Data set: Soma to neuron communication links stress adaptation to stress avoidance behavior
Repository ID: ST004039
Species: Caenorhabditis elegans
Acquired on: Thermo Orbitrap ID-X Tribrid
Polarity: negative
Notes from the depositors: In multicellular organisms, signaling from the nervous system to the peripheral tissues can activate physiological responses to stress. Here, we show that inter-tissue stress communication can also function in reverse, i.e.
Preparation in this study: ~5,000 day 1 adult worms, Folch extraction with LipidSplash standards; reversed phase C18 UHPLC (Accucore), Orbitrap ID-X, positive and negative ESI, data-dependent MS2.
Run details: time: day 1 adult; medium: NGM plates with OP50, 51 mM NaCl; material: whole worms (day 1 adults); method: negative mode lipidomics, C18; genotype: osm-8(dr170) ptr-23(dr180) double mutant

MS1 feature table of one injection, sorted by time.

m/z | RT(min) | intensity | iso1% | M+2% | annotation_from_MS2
314.080 | 0.65 | 1.9e6 | 15 | 33 |
433.117 | 0.65 | 8.0e5 | 22 | 30 |
265.148 | 0.65 | 7.8e5 | - | - |
274.039 | 0.68 | 6.8e5 | - | - |
449.173 | 0.68 | 3.9e5 | 19 | 38 |
305.023 | 0.73 | 1.1e6 | - | - |
338.124 | 0.75 | 3.0e6 | 18 | - | C16H20NO7-
278.103 | 0.75 | 2.2e6 | 16 | - | C14H16NO5-
277.123 | 0.75 | 7.1e5 | 14 | - |
319.133 | 0.75 | 6.6e5 | - | - |
387.026 | 0.75 | 5.5e5 | - | - |
303.085 | 0.75 | 4.4e5 | - | - |
351.203 | 0.78 | 4.0e5 | - | - |
457.161 | 0.83 | 2.6e6 | 24 | 4 | C23H25N2O8-
271.191 | 0.83 | 3.7e5 | - | - | C15H27O4-
299.026 | 0.86 | 3.9e6 | 4 | 11 |
300.026 | 0.86 | 7.4e5 | 7 | 11 |
361.180 | 0.86 | 4.9e5 | 16 | - |
274.181 | 0.86 | 4.7e5 | 17 | - |
279.124 | 0.86 | 3.6e5 | 17 | - | C15H19O5-
274.039 | 0.86 | 3.6e5 | - | - |
293.070 | 0.93 | 2.5e6 | - | - |
358.993 | 0.98 | 5.5e5 | 22 | 18 |
373.045 | 1.01 | 1.8e6 | - | - |
277.144 | 1.01 | 6.5e5 | - | - | C16H21O4-
374.044 | 1.01 | 4.1e5 | - | - |
317.139 | 1.03 | 3.7e5 | - | - |
374.244 | 1.08 | 1.8e6 | 21 | - |
293.176 | 1.11 | 1.3e6 | 18 | - | C17H25O4-
434.266 | 1.11 | 1.2e6 | 24 | - |
265.148 | 1.13 | 2.4e6 | 12 | 6 |
261.149 | 1.13 | 8.6e5 | 18 | - | C16H21O3-
287.186 | 1.13 | 4.2e5 | 14 | - |
416.022 | 1.13 | 3.9e5 | - | - |
473.218 | 1.18 | 6.8e7 | 28 | 5 |
367.089 | 1.18 | 2.5e6 | 19 | 17 |
459.202 | 1.18 | 1.1e6 | 25 | - |
449.173 | 1.18 | 9.9e5 | 23 | 32 |
433.012 | 1.18 | 8.0e5 | 40 | 22 |
333.155 | 1.18 | 3.9e5 | - | - | C15H25O8-
309.119 | 1.21 | 7.3e5 | 12 | - |
473.240 | 1.21 | 4.1e5 | - | - | C23H37O10-
445.199 | 1.24 | 1.4e6 | 29 | - |
293.124 | 1.36 | 2.5e6 | 11 | 7 |
265.148 | 1.39 | 3.8e6 | 12 | 4 |
359.047 | 1.46 | 5.9e5 | - | - |
293.139 | 1.52 | 4.7e5 | 20 | - |
361.132 | 1.59 | 8.0e5 | 8 | 11 |
353.091 | 1.67 | 5.1e5 | 11 | 13 |
600.330 | 1.80 | 2.1e6 | 33 | 7 | C30H51NO9P-
441.107 | 1.80 | 5.6e5 | 23 | 18 |
498.262 | 1.82 | 1.5e6 | 31 | 5 | LPE 20:5, C25H42NO7P [M-H]-
269.212 | 1.87 | 5.2e5 | 18 | - | C16H29O3-
323.117 | 1.90 | 1.0e6 | 6 | 9 |
383.138 | 1.90 | 4.1e5 | 9 | 11 |
576.330 | 1.95 | 5.7e5 | 28 | 6 |
293.179 | 2.12 | 8.9e5 | 18 | - |
328.249 | 2.15 | 1.4e6 | 19 | - | C18H34NO4-
373.045 | 2.23 | 6.6e5 | - | - |
602.346 | 2.23 | 6.4e5 | 35 | - |
316.249 | 2.23 | 5.0e5 | 21 | - |
435.151 | 2.25 | 5.2e5 | 18 | 16 |
291.091 | 2.30 | 5.6e5 | 9 | 9 |
307.122 | 2.33 | 3.6e6 | 9 | 11 |
308.121 | 2.33 | 4.5e5 | 17 | - |
540.330 | 2.38 | 7.1e5 | 28 | - |
500.278 | 2.38 | 6.7e5 | 29 | - |
476.278 | 2.46 | 2.5e6 | 25 | - | LPE 18:2, C23H44NO7P [M-H]-
578.346 | 2.51 | 1.7e6 | 26 | 6 |
354.265 | 2.51 | 6.3e5 | 20 | - | C20H36NO4-
271.228 | 2.66 | 3.6e5 | 18 | - |
342.265 | 2.74 | 6.9e6 | 21 | 2 | C19H36NO4-
404.280 | 2.76 | 8.7e5 | 22 | - | C24H38NO4-
464.278 | 2.79 | 3.0e6 | 21 | 3 | LPE 17:1, C22H44NO7P [M-H]-
299.259 | 2.81 | 5.5e5 | - | - |
502.293 | 2.84 | 6.7e5 | 38 | - |
566.346 | 2.86 | 3.3e6 | 30 | 7 | C27H53NO9P-
439.285 | 2.86 | 1.7e6 | - | - | C28H39O4-
604.362 | 2.86 | 6.1e5 | 35 | - |
435.151 | 2.89 | 1.5e6 | 20 | 11 |
330.265 | 2.91 | 4.2e5 | - | - |
301.166 | 2.94 | 1.6e7 | 13 | 6 |
361.187 | 2.94 | 7.9e6 | 13 | 7 | C17H29O8-
347.171 | 2.94 | 5.4e5 | 20 | - | C16H27O8-
380.280 | 2.96 | 1.3e6 | 20 | - | C22H38NO4-
302.165 | 2.96 | 1.1e6 | 21 | 11 |
440.288 | 2.96 | 5.6e5 | - | - |
464.278 | 3.01 | 2.0e6 | 28 | 4 | LPE 17:1, C22H44NO7P [M-H]-
473.282 | 3.01 | 1.5e6 | 32 | 6 |
435.275 | 3.06 | 1.0e6 | 29 | - |
554.346 | 3.11 | 4.3e5 | 30 | - |
356.280 | 3.19 | 2.2e6 | 23 | 2 | C20H38NO4-
427.110 | 3.19 | 7.3e5 | 16 | 13 |
287.202 | 3.19 | 5.3e5 | 25 | - |
478.294 | 3.22 | 1.3e7 | 23 | 4 | C23H45NO7P-
314.270 | 3.22 | 7.8e5 | 19 | - |
374.291 | 3.22 | 7.1e5 | 26 | - | C20H40NO5-
275.202 | 3.27 | 2.4e6 | 18 | 1 |
441.203 | 3.27 | 1.6e6 | 26 | - |
587.406 | 3.29 | 1.1e7 | 31 | 6 |
580.362 | 3.29 | 3.9e6 | 31 | 5 |
452.278 | 3.29 | 1.9e6 | 26 | - | LPE 16:0, C21H44NO7P [M-H]-
586.399 | 3.29 | 7.3e5 | - | - |
299.201 | 3.34 | 8.7e5 | 29 | - |
478.294 | 3.44 | 5.0e6 | 24 | 4 |
485.338 | 3.44 | 2.5e6 | 26 | - |
475.327 | 3.47 | 2.4e6 | 27 | - |
506.289 | 3.47 | 1.8e6 | 24 | - | C24H45NO8P-
251.201 | 3.49 | 1.1e6 | 20 | - |
421.154 | 3.49 | 6.3e5 | - | - |
382.296 | 3.49 | 5.3e5 | 24 | - | C22H40NO4-
504.309 | 3.49 | 3.9e5 | - | - | LPE 20:2, C25H48NO7P [M-H]-
568.362 | 3.52 | 8.3e5 | 32 | - |
509.170 | 3.55 | 5.8e5 | 33 | 14 |
339.290 | 3.57 | 6.9e5 | - | - |
391.179 | 3.57 | 4.0e5 | - | - |
451.201 | 3.60 | 6.0e5 | - | - |
301.226 | 3.60 | 4.5e5 | - | - |
437.291 | 3.60 | 4.0e5 | 32 | - |
369.301 | 3.60 | 3.9e5 | 22 | - | C22H41O4-
301.217 | 3.62 | 1.1e8 | 21 | 2 | C20H29O2-
257.227 | 3.62 | 2.9e6 | 25 | - |
383.220 | 3.62 | 2.5e6 | 29 | - |
603.442 | 3.62 | 1.3e6 | 46 | - | C40H59O4-
473.283 | 3.62 | 4.5e5 | 45 | 20 |
625.423 | 3.62 | 3.9e5 | - | - | C40H58NaO4-
466.294 | 3.65 | 3.3e6 | 27 | - | LPE 17:0, C22H46NO7P [M-H]-
404.301 | 3.65 | 1.1e6 | 22 | - |
312.254 | 3.65 | 8.1e5 | 17 | - | C18H34NO3-
646.505 | 3.65 | 4.4e5 | - | - |
297.243 | 3.67 | 9.2e5 | 22 | - | C18H33O3-
413.290 | 3.70 | 3.9e5 | 26 | - |
370.296 | 3.72 | 8.7e5 | 25 | - | C21H40NO4-
289.217 | 3.72 | 7.5e5 | 26 | - |
299.259 | 3.72 | 4.3e5 | 22 | - |
695.311 | 3.75 | 1.1e7 | 40 | 9 |
698.286 | 3.75 | 4.0e5 | 34 | - |
277.217 | 3.77 | 1.2e7 | 19 | 2 |
341.269 | 3.77 | 3.9e6 | 21 | - |
492.309 | 3.77 | 2.7e6 | 27 | - |
503.214 | 3.77 | 5.3e5 | 31 | - |
594.377 | 3.80 | 2.8e6 | 36 | 7 |
265.217 | 3.85 | 1.2e6 | 19 | - |
492.309 | 3.90 | 2.7e6 | 28 | 5 |
441.107 | 3.90 | 5.2e5 | 23 | 18 |
381.337 | 3.93 | 6.3e5 | 30 | - |
439.306 | 3.93 | 4.4e5 | - | - |
303.233 | 3.95 | 1.7e7 | 22 | - | C20H32O2 [M-H]-
509.170 | 3.95 | 5.4e5 | 35 | - |
582.378 | 4.00 | 5.3e5 | 32 | - | LPC 18:0, C26H54NO7P [M+CH3COO]-
253.217 | 4.03 | 6.7e6 | 18 | - |
401.291 | 4.08 | 6.7e5 | 25 | - | C22H41O6-
291.233 | 4.08 | 5.3e5 | 23 | - |
385.236 | 4.08 | 5.0e5 | - | - |
376.184 | 4.08 | 4.7e5 | 28 | 17 |
375.185 | 4.10 | 5.9e6 | 10 | 10 |
489.343 | 4.10 | 1.5e6 | 30 | - |
480.309 | 4.13 | 3.7e6 | 25 | - |
279.233 | 4.23 | 2.7e7 | 18 | 2 |
361.236 | 4.23 | 7.6e5 | 25 | - |
389.291 | 4.28 | 1.4e6 | 23 | - |
478.330 | 4.31 | 4.5e5 | - | - |
422.350 | 4.36 | 3.2e6 | 24 | 5 |
415.306 | 4.36 | 8.0e5 | 26 | - | C23H43O6-
503.214 | 4.41 | 1.7e6 | 29 | 11 |
464.314 | 4.48 | 4.0e6 | 24 | - | C23H47NO6P-
305.249 | 4.51 | 1.9e7 | 21 | 2 |
396.218 | 4.51 | 2.5e6 | 30 | - |
387.251 | 4.51 | 6.1e5 | - | - |
466.330 | 4.58 | 2.5e6 | 26 | - |
267.233 | 4.61 | 3.7e7 | 18 | 1 |
351.233 | 4.61 | 2.5e6 | 27 | - |
349.236 | 4.61 | 1.0e6 | 24 | - | C19H34NaO4-
449.203 | 4.64 | 3.8e5 | 24 | - |
293.249 | 4.71 | 5.5e5 | 22 | - |
495.172 | 4.76 | 8.0e5 | - | - |
423.384 | 4.79 | 4.2e5 | - | - |
273.098 | 4.84 | 4.4e5 | 22 | - | C12H17O7-
255.233 | 4.86 | 1.7e8 | 17 | 1 |
337.236 | 4.86 | 3.1e6 | 21 | - |
511.473 | 4.86 | 1.1e6 | 25 | - | C32H63O4-
359.171 | 4.86 | 3.8e5 | - | - | C17H27O8-
255.224 | 4.89 | 1.4e6 | - | - |
255.226 | 4.89 | 1.2e6 | - | - |
273.134 | 4.89 | 5.1e5 | - | - | C13H21O6-
419.239 | 4.89 | 4.2e5 | 21 | - |
271.119 | 4.89 | 4.2e5 | 18 | - | C13H19O6-
255.244 | 4.89 | 3.6e5 | - | - |
317.160 | 4.92 | 4.3e5 | 20 | - | C15H25O7-
281.249 | 4.97 | 7.6e7 | 19 | 2 | C18H33O2-
363.251 | 4.97 | 2.4e6 | 19 | - | C20H36NaO4-
563.504 | 4.97 | 5.0e5 | - | - | C36H67O4-
281.241 | 4.99 | 6.2e5 | - | - |
429.322 | 5.04 | 4.8e5 | 25 | - |
508.341 | 5.12 | 6.3e5 | 25 | - | LPE 20:0, C25H52NO7P [M-H]-
307.264 | 5.22 | 2.7e6 | 21 | - |
383.353 | 5.22 | 4.1e5 | 27 | - |
269.249 | 5.32 | 9.0e6 | 16 | 1 |
417.322 | 5.37 | 9.5e6 | 25 | 3 |
896.565 | 5.50 | 5.0e5 | 56 | - |
